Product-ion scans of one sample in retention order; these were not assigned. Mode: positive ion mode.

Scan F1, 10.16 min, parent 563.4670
{90.9771, 18}  {158.9662, 71}  {226.9526, 100}  {282.2816, 20}  {310.3151, 32}  {362.9195, 14}  {429.2859, 13}  {515.3168, 14}  {560.3749, 13}  {560.4292, 18}  {560.4722, 13}  {560.5272, 29}  {561.3232, 40}  {563.4653, 47}

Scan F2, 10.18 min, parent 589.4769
{147.0114, 9}  {189.0094, 5}  {216.9230, 7}  {226.9528, 7}  {250.8665, 6}  {301.2087, 5}  {307.1421, 5}  {319.0074, 6}  {385.0963, 8}  {494.8993, 6}  {544.9765, 5}  {586.4946, 13}  {587.4622, 7}  {587.5424, 100}

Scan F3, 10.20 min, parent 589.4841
{120.9853, 6}  {133.0027, 5}  {216.9161, 11}  {218.9199, 7}  {226.9525, 6}  {227.9568, 7}  {422.8793, 6}  {455.0232, 6}  {496.7752, 6}  {586.4825, 6}  {587.3929, 6}  {587.4617, 5}  {587.5486, 100}  {589.4854, 15}

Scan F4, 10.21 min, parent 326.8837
{90.9760, 100}  {95.0487, 5}  {104.9901, 4}  {108.9846, 6}  {155.9668, 5}  {158.9656, 82}  {190.9049, 3}  {191.0145, 6}  {245.8761, 3}  {258.8902, 4}  {259.1008, 4}  {259.9798, 4}  {283.1546, 3}  {325.1686, 4}

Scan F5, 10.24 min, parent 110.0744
{97.0129, 8}  {106.0128, 5}  {110.0720, 100}

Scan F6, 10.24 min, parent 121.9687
{98.9484, 5}  {121.9667, 100}

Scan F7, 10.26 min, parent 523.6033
{80.9480, 15}  {149.0202, 17}  {190.9706, 16}  {205.9822, 17}  {226.9457, 16}  {248.9976, 26}  {297.1396, 16}  {298.3495, 23}  {352.1823, 16}  {423.2293, 24}  {447.2011, 19}  {481.3975, 25}  {503.8856, 16}  {523.6021, 100}

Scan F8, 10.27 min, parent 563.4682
{90.9783, 30}  {158.9652, 11}  {226.9578, 34}  {282.1562, 11}  {282.2752, 12}  {310.8502, 11}  {496.9347, 13}  {496.9828, 11}  {560.3890, 27}  {560.5241, 61}  {561.3300, 32}  {561.3813, 19}  {561.5207, 37}  {563.4633, 100}

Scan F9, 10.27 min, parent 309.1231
{87.9738, 49}  {90.9781, 51}  {140.1425, 49}  {170.1880, 57}  {174.9415, 45}  {179.0695, 65}  {195.9706, 51}  {219.1361, 67}  {241.0220, 57}  {241.1086, 57}  {268.3247, 43}  {307.1555, 59}  {307.1904, 100}  {307.2430, 96}

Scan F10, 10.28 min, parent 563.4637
{90.9809, 24}  {158.9710, 8}  {181.0807, 8}  {226.9511, 31}  {362.9286, 11}  {515.3172, 11}  {560.3805, 21}  {560.5228, 43}  {560.8501, 9}  {561.3294, 59}  {561.3929, 13}  {561.4480, 9}  {561.5227, 11}  {563.4651, 100}

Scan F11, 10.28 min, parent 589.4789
{100.0855, 12}  {135.1172, 7}  {188.9178, 7}  {195.9703, 8}  {264.1718, 9}  {339.3087, 9}  {369.0081, 11}  {519.2756, 9}  {576.5957, 9}  {587.3185, 10}  {587.5002, 15}  {587.5497, 100}  {587.6012, 7}  {589.4822, 56}

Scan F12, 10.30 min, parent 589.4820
{90.9741, 5}  {287.0891, 4}  {321.1288, 4}  {389.9103, 5}  {438.2818, 5}  {484.2933, 5}  {540.9858, 4}  {563.3871, 6}  {565.3922, 4}  {586.2311, 5}  {586.9139, 4}  {587.4897, 5}  {587.5497, 100}  {589.4798, 79}

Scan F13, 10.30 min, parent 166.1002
{82.8719, 4}  {83.0527, 4}  {84.0527, 4}  {97.0671, 3}  {110.0961, 4}  {124.0862, 93}  {125.0781, 10}  {139.9819, 4}  {148.0711, 3}  {148.0904, 3}  {149.0977, 5}  {150.0686, 3}  {166.0983, 100}

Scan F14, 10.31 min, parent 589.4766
{170.0329, 5}  {179.0285, 5}  {195.9726, 6}  {216.9211, 14}  {226.1048, 6}  {247.0862, 5}  {478.9365, 7}  {524.8568, 7}  {553.3487, 6}  {586.3384, 5}  {586.4090, 6}  {587.4604, 11}  {587.5466, 100}  {589.4837, 41}

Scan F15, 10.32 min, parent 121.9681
{121.9646, 100}  {122.0738, 11}  {122.0969, 33}

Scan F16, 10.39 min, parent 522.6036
{181.0852, 51}  {186.9924, 47}  {233.0274, 63}  {249.1100, 51}  {259.9984, 47}  {270.3183, 100}  {277.1469, 56}  {337.1091, 58}  {384.9655, 81}  {388.9719, 49}  {404.0087, 58}  {421.1300, 63}  {517.0436, 63}  {520.8313, 77}

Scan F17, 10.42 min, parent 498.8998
{90.9768, 10}  {123.0560, 4}  {158.9666, 15}  {226.8621, 4}  {226.9511, 100}  {228.9574, 6}  {251.1487, 4}  {283.2679, 3}  {362.9259, 16}  {428.9869, 5}  {433.0113, 6}  {433.9308, 3}  {495.5680, 3}  {496.3315, 3}

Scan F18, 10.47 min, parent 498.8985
{90.9765, 51}  {158.9627, 20}  {161.0224, 11}  {226.9520, 100}  {259.0847, 7}  {294.9417, 23}  {295.1550, 11}  {330.0164, 11}  {361.0253, 8}  {435.7835, 7}  {443.2288, 10}  {458.2828, 9}  {472.9809, 9}  {496.3403, 9}

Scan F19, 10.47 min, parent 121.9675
{91.2353, 4}  {95.2324, 4}  {121.9652, 100}

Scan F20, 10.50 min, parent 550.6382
{90.9776, 8}  {226.9526, 23}  {249.0083, 7}  {278.9999, 7}  {296.3095, 7}  {298.3465, 100}  {299.3414, 10}  {307.9832, 8}  {319.2168, 8}  {376.1842, 7}  {393.1974, 10}  {423.3160, 7}  {486.0161, 9}  {548.7883, 9}

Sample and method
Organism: Homo sapiens
Acquired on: impact
Material: feces
Method: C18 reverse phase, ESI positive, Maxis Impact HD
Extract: ethanol-water (9:1)
Time: day 0
Clinical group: healthy
Project: Malawi Legume Study
Accession: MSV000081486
